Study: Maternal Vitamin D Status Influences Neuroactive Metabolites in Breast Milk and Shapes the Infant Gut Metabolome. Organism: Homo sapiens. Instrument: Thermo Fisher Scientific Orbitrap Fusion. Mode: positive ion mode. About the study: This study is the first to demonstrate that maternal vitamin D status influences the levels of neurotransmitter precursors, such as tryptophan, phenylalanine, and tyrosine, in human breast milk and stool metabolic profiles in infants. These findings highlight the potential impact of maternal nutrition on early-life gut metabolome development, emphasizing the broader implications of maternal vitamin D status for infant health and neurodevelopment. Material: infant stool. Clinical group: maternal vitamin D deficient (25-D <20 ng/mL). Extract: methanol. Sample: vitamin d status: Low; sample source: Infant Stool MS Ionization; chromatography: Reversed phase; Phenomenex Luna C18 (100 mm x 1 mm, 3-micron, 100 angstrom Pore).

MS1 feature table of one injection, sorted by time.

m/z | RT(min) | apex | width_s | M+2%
393.297 | 2.25 | 3.6e4 | 17 | -
139.988 | 2.25 | 3.5e4 | 22 | -
127.979 | 2.25 | 3.2e4 | 18 | -
145.097 | 2.25 | 1.4e4 | 23 | -
371.329 | 2.26 | 6.6e4 | 13 | -
143.997 | 2.27 | 3.2e4 | 19 | -
181.071 | 2.27 | 2.7e4 | 21 | -
219.098 | 2.27 | 2.6e4 | 12 | -
218.102 | 2.27 | 2.4e4 | 22 | -
126.972 | 2.27 | 1.7e4 | 19 | -
128.951 | 2.27 | 5.9e4 | 21 | -
371.297 | 2.30 | 3.3e4 | 18 | -
114.972 | 2.30 | 2.6e4 | 21 | -
220.974 | 2.30 | 1.5e4 | 9 | -
141.983 | 2.30 | 1.5e4 | 19 | -
106.086 | 2.32 | 3.6e4 | 28 | -
104.963 | 2.32 | 1.9e4 | 17 | -
371.300 | 2.32 | 4.4e4 | 5 | -
146.961 | 2.32 | 1.7e4 | 20 | -
371.264 | 2.32 | 1.6e4 | 4 | -
169.036 | 2.34 | 4.6e4 | 10 | -
113.035 | 2.35 | 4.5e4 | 14 | -
371.366 | 2.35 | 1.5e4 | 29 | -
163.977 | 2.36 | 3.3e4 | 20 | -
149.961 | 2.36 | 2.2e4 | 22 | -
265.085 | 2.36 | 1.5e4 | 14 | -
251.076 | 2.37 | 5.1e4 | 7 | -
398.129 | 2.37 | 4.2e4 | 8 | -
132.958 | 2.37 | 1.9e4 | 46 | -
169.977 | 2.37 | 1.5e4 | 19 | -
140.996 | 2.37 | 1.5e4 | 23 | -
176.984 | 2.37 | 1.4e4 | 9 | -
321.227 | 2.39 | 2.6e4 | 31 | -
303.217 | 2.39 | 2.2e4 | 27 | -
242.571 | 2.40 | 3.3e4 | 7 | -
285.079 | 2.40 | 3.1e4 | 8 | -
439.077 | 2.40 | 2.5e4 | 19 | -
234.555 | 2.40 | 1.9e4 | 5 | -
584.114 | 2.40 | 1.7e4 | 6 | -
256.568 | 2.41 | 6.0e4 | 12 | -
531.202 | 2.41 | 3.4e4 | 10 | -
527.092 | 2.41 | 2.5e4 | 13 | -
264.565 | 2.41 | 2.3e4 | 9 | -
310.121 | 2.43 | 4.6e4 | 3 | -
528.100 | 2.43 | 2.7e4 | 13 | -
195.549 | 2.45 | 2.0e4 | 11 | -
371.341 | 2.45 | 1.9e4 | 16 | -
415.192 | 2.45 | 1.8e4 | 9 | -
178.053 | 2.45 | 1.7e4 | 15 | -
174.534 | 2.45 | 1.6e4 | 15 | -
389.087 | 2.45 | 1.5e4 | 10 | -
427.192 | 2.45 | 1.2e5 | 10 | -
310.102 | 2.45 | 7.5e4 | 4 | -
404.051 | 2.45 | 6.2e4 | 13 | -
457.166 | 2.45 | 4.5e4 | 16 | -
183.539 | 2.45 | 4.2e4 | 15 | -
319.035 | 2.45 | 4.1e4 | 13 | -
310.097 | 2.45 | 3.3e4 | 7 | -
371.337 | 2.45 | 2.4e4 | 9 | -
425.061 | 2.45 | 1.8e4 | 10 | -
310.152 | 2.45 | 1.7e4 | 11 | -
274.081 | 2.45 | 1.7e4 | 9 | -
394.065 | 2.46 | 8.4e4 | 15 | -
371.301 | 2.46 | 6.9e4 | 9 | -
459.164 | 2.46 | 5.8e4 | 15 | -
641.200 | 2.46 | 4.5e4 | 12 | -
360.061 | 2.46 | 4.2e4 | 13 | -
311.110 | 2.46 | 4.0e4 | 4 | -
385.181 | 2.46 | 3.6e4 | 11 | -
195.028 | 2.46 | 3.2e4 | 12 | -
349.072 | 2.46 | 2.4e4 | 12 | -
473.197 | 2.46 | 2.4e4 | 15 | -
378.088 | 2.46 | 1.6e4 | 15 | -
310.131 | 2.46 | 1.6e4 | 14 | -
165.528 | 2.46 | 1.6e4 | 14 | -
195.047 | 2.47 | 1.1e5 | 13 | -
338.073 | 2.47 | 8.1e4 | 12 | -
339.071 | 2.47 | 3.3e4 | 11 | -
121.028 | 2.47 | 2.6e4 | 12 | -
215.055 | 2.47 | 2.5e4 | 13 | -
274.083 | 2.47 | 2.2e4 | 7 | -
196.026 | 2.47 | 1.5e4 | 11 | -
214.071 | 2.48 | 2.9e4 | 11 | -
399.161 | 2.48 | 2.3e4 | 17 | -
641.187 | 2.48 | 2.3e4 | 11 | 43
380.076 | 2.48 | 1.9e4 | 15 | -
179.034 | 2.48 | 1.8e4 | 11 | -
397.181 | 2.48 | 1.7e4 | 10 | -
321.098 | 2.49 | 1.0e5 | 12 | -
232.082 | 2.49 | 3.2e4 | 13 | -
196.060 | 2.49 | 2.7e4 | 12 | -
491.187 | 2.49 | 2.0e4 | 13 | -
409.030 | 2.50 | 9.5e4 | 15 | -
256.082 | 2.50 | 8.9e4 | 12 | -
395.051 | 2.50 | 4.4e4 | 12 | -
636.244 | 2.50 | 4.4e4 | 8 | -
204.033 | 2.50 | 4.0e4 | 14 | -
197.044 | 2.50 | 3.9e4 | 11 | -
382.043 | 2.50 | 3.5e4 | 15 | -
573.213 | 2.50 | 2.4e4 | 11 | -
